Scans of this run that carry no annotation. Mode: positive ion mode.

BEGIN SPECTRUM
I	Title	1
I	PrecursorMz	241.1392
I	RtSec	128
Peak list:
70.0331  999
84.0505  90
86.0660  82
120.0553  158
121.0388  124
121.0571  89
123.0641  102
126.0670  94
177.0437  165
177.0801  116
END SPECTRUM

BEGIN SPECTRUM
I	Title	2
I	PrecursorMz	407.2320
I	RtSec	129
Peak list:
86.0670  165
164.0857  492
196.1149  254
212.1109  451
230.1228  999
231.1262  202
323.1864  858
324.1895  177
353.1970  166
371.2079  321
END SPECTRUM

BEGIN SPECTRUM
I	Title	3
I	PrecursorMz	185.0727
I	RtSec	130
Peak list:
69.0129  35
85.0100  220
96.0509  66
97.0104  121
100.9048  38
105.0427  55
124.0362  49
130.0426  38
139.0631  999
140.0666  119
END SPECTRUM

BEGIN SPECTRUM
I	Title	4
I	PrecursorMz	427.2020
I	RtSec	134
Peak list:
150.0689  579
166.0661  191
198.0942  320
216.1064  820
229.1401  183
244.0802  204
343.1546  999
344.1580  202
373.1672  210
391.1782  306
END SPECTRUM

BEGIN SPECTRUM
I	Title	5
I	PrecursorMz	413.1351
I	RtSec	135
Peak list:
120.0405  55
126.0662  97
136.0378  999
137.0404  88
155.0975  50
162.0194  789
163.0208  74
245.1001  57
268.1869  53
281.0867  328
END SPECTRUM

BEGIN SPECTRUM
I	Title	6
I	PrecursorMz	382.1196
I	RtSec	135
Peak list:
86.0303  336
113.0449  234
114.0282  761
131.0570  999
249.0712  232
281.0696  118
285.1019  140
299.0804  187
313.0978  192
331.1092  139
END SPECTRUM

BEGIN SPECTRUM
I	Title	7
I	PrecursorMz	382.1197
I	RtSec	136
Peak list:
86.0303  236
113.0446  166
114.0290  700
131.0570  999
249.0721  193
281.0729  106
285.1017  144
297.0650  103
299.0804  101
313.0968  184
END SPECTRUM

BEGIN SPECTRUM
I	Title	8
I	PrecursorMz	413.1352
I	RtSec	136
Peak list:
120.0405  30
126.0663  87
136.0379  999
137.0400  63
155.0952  45
162.0199  726
163.0218  76
268.1883  35
281.0863  318
282.0891  47
END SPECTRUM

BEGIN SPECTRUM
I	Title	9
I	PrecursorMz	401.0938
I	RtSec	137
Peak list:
126.0665  256
136.0376  999
229.1384  220
356.0759  205
362.0757  240
371.0815  355
377.0836  198
386.0872  293
392.0887  474
401.0938  609
END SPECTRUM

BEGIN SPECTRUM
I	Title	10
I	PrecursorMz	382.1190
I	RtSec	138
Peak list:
86.0306  274
113.0438  212
114.0288  847
131.0571  999
249.0706  182
285.1012  179
299.0814  134
313.0966  240
327.0786  154
331.1078  130
END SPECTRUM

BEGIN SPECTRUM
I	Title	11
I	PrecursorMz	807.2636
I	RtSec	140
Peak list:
127.0140  48
136.0379  607
137.0405  49
152.0343  115
159.0445  76
205.0813  47
212.9991  98
404.1259  999
405.1300  176
763.2557  48
END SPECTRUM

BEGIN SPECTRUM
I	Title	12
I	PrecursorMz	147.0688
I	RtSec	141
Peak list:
77.0081  41
91.0251  48
93.0409  37
104.0214  38
120.0559  98
131.0360  679
132.0434  597
133.0484  41
145.0533  77
147.0689  999
END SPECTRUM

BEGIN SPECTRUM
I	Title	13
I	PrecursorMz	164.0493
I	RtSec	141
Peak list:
91.0253  95
95.0083  190
108.0172  121
120.0190  312
121.0267  451
122.0340  88
136.0517  134
146.0371  258
149.0240  147
164.0493  999
END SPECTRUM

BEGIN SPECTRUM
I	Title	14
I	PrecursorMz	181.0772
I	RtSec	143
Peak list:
107.0332  67
108.0413  37
120.0432  38
121.0497  204
122.0583  470
135.0676  999
136.0750  378
137.0819  74
163.0641  108
181.0776  292
END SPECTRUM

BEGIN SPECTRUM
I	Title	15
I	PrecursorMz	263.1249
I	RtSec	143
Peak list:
70.0334  92
103.0271  86
116.0444  244
120.0551  999
121.0589  60
130.0401  105
135.0671  46
157.0538  103
158.0382  73
175.0671  87
END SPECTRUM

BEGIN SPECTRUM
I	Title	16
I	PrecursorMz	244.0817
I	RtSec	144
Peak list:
70.0329  46
79.0237  318
86.0667  149
96.0161  439
103.0268  999
104.0292  58
105.0425  56
107.0220  454
131.0252  170
244.0804  130
END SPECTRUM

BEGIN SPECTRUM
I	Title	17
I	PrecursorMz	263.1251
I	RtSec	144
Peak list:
70.0331  48
84.0497  35
103.0267  111
116.0445  206
117.0460  30
120.0552  999
121.0586  75
135.0692  35
178.0418  67
234.0769  48
END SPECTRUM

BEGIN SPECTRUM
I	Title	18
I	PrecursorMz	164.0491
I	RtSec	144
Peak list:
91.0253  215
108.0179  187
120.0198  147
121.0261  177
134.0351  440
135.0436  129
136.0511  610
146.0366  601
149.0241  262
164.0492  999
END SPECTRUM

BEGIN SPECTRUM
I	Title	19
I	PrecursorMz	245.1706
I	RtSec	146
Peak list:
69.0375  103
79.0225  91
84.0515  110
86.0667  999
96.0161  124
103.0268  451
107.0223  193
120.0543  64
131.0256  88
198.0747  135
END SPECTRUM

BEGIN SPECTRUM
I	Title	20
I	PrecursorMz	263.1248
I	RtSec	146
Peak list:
70.0324  65
91.0255  27
103.0265  126
110.0441  24
116.0444  246
120.0549  999
121.0592  70
135.0673  34
160.0275  32
178.0417  52
END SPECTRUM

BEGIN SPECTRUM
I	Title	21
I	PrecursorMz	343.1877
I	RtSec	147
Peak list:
70.0331  177
184.0890  334
208.1264  227
228.1549  179
254.1354  488
255.1192  179
272.1478  206
297.1801  187
325.1775  270
343.1871  999
END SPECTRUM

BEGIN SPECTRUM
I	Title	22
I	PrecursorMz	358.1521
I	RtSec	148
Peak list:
86.0666  55
112.0235  180
169.1478  39
180.0934  999
181.0965  97
197.1086  38
201.1053  43
208.0918  68
226.1021  519
227.1042  47
END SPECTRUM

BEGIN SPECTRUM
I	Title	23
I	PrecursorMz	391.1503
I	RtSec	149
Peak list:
84.0503  283
120.0560  293
147.0699  487
159.0703  347
173.0865  541
201.0823  218
231.1189  214
263.1243  204
335.1139  241
391.1483  999
END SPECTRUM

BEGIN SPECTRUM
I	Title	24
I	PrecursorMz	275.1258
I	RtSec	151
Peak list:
70.0331  999
130.0406  191
132.0566  542
156.0584  450
159.0699  215
182.0638  319
184.0559  921
195.0727  233
202.0682  358
273.1092  250
END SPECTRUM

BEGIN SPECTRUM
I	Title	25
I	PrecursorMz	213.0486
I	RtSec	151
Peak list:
97.0472  35
134.0363  25
140.0259  249
167.0394  703
168.0422  63
185.0516  999
186.0552  68
195.0363  24
211.1266  34
213.0481  36
END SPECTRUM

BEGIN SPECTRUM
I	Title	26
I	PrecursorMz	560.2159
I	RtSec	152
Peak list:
285.1108  159
313.1076  256
314.1141  123
319.1004  156
329.0852  125
347.0969  228
439.1380  232
516.2242  999
517.2274  319
518.2266  93
END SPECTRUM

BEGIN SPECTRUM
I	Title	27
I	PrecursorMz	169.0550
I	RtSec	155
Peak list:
115.0281  240
116.0305  19
140.0265  12
141.0339  14
142.0419  64
167.0410  9
169.0553  999
END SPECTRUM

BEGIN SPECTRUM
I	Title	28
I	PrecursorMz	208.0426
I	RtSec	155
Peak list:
107.0222  906
108.0251  47
120.0189  104
121.0033  322
134.0360  999
135.0399  58
149.0850  85
162.0335  470
163.0389  43
208.0426  200
END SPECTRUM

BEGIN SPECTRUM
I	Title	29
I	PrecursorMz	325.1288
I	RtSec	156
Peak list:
70.0327  137
84.0526  120
120.0556  226
137.0849  105
147.0690  123
173.0499  104
175.0663  140
191.0621  999
207.1680  110
215.1210  450
END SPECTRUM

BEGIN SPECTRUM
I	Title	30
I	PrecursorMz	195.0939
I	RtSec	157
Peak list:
107.0332  78
121.0504  124
122.0586  173
123.0662  279
135.0676  93
136.0747  68
149.0847  999
150.0883  67
177.0815  41
195.0938  33
END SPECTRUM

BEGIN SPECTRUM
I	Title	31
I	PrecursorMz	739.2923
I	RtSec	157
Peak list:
249.0723  361
277.0691  402
346.0949  421
364.1054  720
433.1303  519
451.1415  453
591.2045  421
609.2145  838
610.2177  326
739.2910  999
END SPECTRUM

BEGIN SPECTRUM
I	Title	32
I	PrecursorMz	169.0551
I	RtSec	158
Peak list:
84.9312  7
115.0284  202
116.0264  18
117.0345  7
128.0267  5
134.0720  5
140.0288  10
141.0339  10
142.0417  72
169.0553  999
END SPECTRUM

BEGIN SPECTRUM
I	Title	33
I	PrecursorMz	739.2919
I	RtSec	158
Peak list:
249.0727  397
277.0692  472
346.0942  474
364.1057  747
433.1301  541
451.1418  431
591.2050  430
609.2147  863
610.2173  283
739.2909  999
END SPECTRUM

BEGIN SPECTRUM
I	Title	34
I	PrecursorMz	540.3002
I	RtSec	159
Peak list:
70.0331  67
169.1123  65
181.0774  127
199.0894  167
209.0745  149
215.1217  999
216.1258  130
227.0861  112
280.1515  59
314.1955  54
END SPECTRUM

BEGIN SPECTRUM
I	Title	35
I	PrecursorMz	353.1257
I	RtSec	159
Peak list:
147.0687  249
150.0331  77
159.0699  189
159.0896  87
173.0867  172
175.0663  999
176.0692  129
189.0828  176
291.1216  102
309.1329  173
END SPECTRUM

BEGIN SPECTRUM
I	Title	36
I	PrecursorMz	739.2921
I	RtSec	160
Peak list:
249.0724  432
277.0692  452
346.0941  475
364.1058  803
433.1293  566
451.1421  422
591.2032  390
609.2145  844
610.2170  279
739.2914  999
END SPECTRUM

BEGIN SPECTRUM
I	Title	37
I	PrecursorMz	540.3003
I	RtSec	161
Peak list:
70.0340  98
169.1128  78
181.0767  148
199.0891  191
209.0751  150
213.1048  56
215.1218  999
216.1257  146
227.0862  105
280.1506  67
END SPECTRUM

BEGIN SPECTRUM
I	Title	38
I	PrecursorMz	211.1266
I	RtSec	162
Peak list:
70.0336  77
110.0446  52
114.0654  61
138.1039  52
140.0261  248
154.0520  43
167.0395  999
168.0429  42
185.0517  352
211.1266  63
END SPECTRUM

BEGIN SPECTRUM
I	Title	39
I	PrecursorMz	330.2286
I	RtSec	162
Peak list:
72.0494  807
86.0670  64
128.0836  68
129.0778  66
171.1288  999
172.1317  54
199.1270  119
214.0818  75
231.1545  148
285.0849  61
END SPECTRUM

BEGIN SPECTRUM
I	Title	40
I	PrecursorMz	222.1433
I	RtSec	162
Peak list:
107.0334  53
120.0539  46
121.0504  109
122.0577  102
135.0675  520
139.0634  72
163.1016  999
164.1042  80
177.1204  44
222.1440  47
END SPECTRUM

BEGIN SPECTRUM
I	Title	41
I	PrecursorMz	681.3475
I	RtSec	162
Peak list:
181.0780  143
199.0892  342
209.0747  284
227.0866  408
229.1384  999
230.1426  133
306.1335  235
324.1437  135
455.2456  129
681.3469  138
END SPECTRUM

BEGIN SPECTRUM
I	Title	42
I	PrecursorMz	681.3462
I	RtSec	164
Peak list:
70.0333  117
181.0777  158
199.0894  358
209.0753  242
227.0867  390
229.1387  999
230.1413  151
306.1332  192
324.1454  125
455.2470  171
END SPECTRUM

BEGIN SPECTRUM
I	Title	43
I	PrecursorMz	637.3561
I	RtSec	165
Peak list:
169.1127  380
197.1100  158
199.0896  225
215.1221  999
227.0866  938
324.1451  400
395.2213  168
411.2537  151
423.2177  545
637.3556  284
END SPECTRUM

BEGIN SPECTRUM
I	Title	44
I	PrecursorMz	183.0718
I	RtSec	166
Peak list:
115.0279  199
116.0298  24
121.0508  23
129.0441  18
142.0420  63
156.0591  16
167.0396  19
168.0471  101
181.0567  16
183.0722  999
END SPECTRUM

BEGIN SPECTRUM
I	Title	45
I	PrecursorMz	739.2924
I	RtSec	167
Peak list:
249.0725  422
277.0689  474
346.0943  484
364.1056  761
433.1301  559
451.1413  460
591.2034  404
609.2145  854
610.2177  303
739.2914  999
END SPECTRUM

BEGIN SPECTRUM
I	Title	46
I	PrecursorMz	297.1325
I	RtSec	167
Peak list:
84.0510  89
130.0617  67
134.0726  999
135.0760  98
146.0737  159
174.0708  68
192.0835  417
197.1099  229
239.1241  65
251.1242  70
END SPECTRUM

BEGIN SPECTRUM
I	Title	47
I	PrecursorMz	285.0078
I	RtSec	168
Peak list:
65.0066  38
92.0206  718
93.0240  37
108.0175  999
109.0209  49
110.0331  64
129.9921  112
131.9892  27
155.9894  905
156.9924  45
END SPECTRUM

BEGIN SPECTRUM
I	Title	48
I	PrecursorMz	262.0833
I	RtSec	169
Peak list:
216.0517  12
217.0594  410
218.0637  89
219.0745  149
220.0798  28
234.0870  11
235.0706  57
244.0734  23
249.0746  22
262.0833  999
END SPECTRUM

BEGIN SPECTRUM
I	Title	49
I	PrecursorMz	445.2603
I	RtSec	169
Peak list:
84.0513  245
86.0671  704
102.0278  350
128.0825  208
153.0799  525
173.0714  999
199.0884  443
201.0689  634
245.1716  217
358.1759  215
END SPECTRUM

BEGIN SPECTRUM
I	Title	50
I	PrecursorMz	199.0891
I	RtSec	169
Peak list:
69.0122  84
69.0375  28
83.0299  92
85.0102  240
91.0247  23
97.0114  327
111.0288  999
112.0326  35
153.0801  281
154.0819  23
END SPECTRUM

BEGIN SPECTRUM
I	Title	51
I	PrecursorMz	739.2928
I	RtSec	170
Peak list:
249.0729  388
277.0694  454
346.0947  474
364.1061  765
433.1303  532
451.1419  444
591.2043  402
609.2151  893
610.2182  307
739.2916  999
END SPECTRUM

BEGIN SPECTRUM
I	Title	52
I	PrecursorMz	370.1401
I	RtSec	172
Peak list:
86.0305  293
112.0496  165
114.0288  490
131.0573  598
249.0724  999
250.0758  162
259.0577  272
277.0696  443
346.0947  348
364.1062  296
END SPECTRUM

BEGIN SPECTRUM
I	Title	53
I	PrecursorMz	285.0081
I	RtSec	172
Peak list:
92.0206  716
108.0176  999
128.0819  297
130.0405  380
155.9896  827
167.0404  208
185.0517  189
211.0708  281
223.0707  591
267.0997  498
END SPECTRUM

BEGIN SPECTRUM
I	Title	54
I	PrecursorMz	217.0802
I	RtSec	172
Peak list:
108.0288  58
123.0413  37
133.0267  224
135.0425  23
150.0550  999
151.0571  81
162.0560  287
163.0587  25
END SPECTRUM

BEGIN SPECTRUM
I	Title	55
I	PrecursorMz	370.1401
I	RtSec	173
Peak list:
86.0307  263
112.0500  160
114.0285  498
131.0571  605
162.0335  187
249.0724  999
259.0580  257
277.0694  408
346.0935  290
364.1049  225
END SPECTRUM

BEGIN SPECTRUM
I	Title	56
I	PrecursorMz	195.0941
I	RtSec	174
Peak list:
107.0216  109
121.0503  324
122.0583  176
134.0596  352
135.0682  708
136.0751  750
137.0788  119
149.0843  999
150.0926  542
195.0944  663
END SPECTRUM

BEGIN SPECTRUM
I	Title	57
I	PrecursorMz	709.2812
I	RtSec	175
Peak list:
226.1021  663
249.0725  357
277.0692  356
346.0943  509
364.1056  675
423.1451  316
433.1298  682
451.1408  999
452.1438  235
579.2028  280
END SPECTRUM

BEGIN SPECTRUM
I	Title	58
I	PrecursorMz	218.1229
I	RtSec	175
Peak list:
103.0262  22
108.0287  39
120.0548  25
123.0413  24
133.0269  205
135.0416  27
146.0359  20
150.0547  999
151.0582  60
162.0562  270
END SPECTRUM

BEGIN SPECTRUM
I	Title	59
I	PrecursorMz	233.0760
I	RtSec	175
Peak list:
103.0274  121
121.0512  125
122.0586  232
130.0417  130
131.0473  120
135.0676  135
144.0583  303
177.1185  999
187.0669  792
194.1468  113
END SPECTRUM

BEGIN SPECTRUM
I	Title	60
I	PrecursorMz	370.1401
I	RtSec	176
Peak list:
86.0661  473
114.0287  496
131.0571  441
152.0842  511
185.1103  700
194.0993  286
199.0902  276
213.1058  859
249.0728  999
277.0679  391
END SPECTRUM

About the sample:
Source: Amycolatopsis sp. AA4
Mass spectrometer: impact HD
Sample: time: 4 days; medium: ISP2 agar; genome: CP024894; method: C18 reversed phase, positive ESI, Q-TOF (impact HD); strain: AA4; extract: 50% methanol in water
Dataset: Amycolatopsis sp AA4 - small dataset
MassIVE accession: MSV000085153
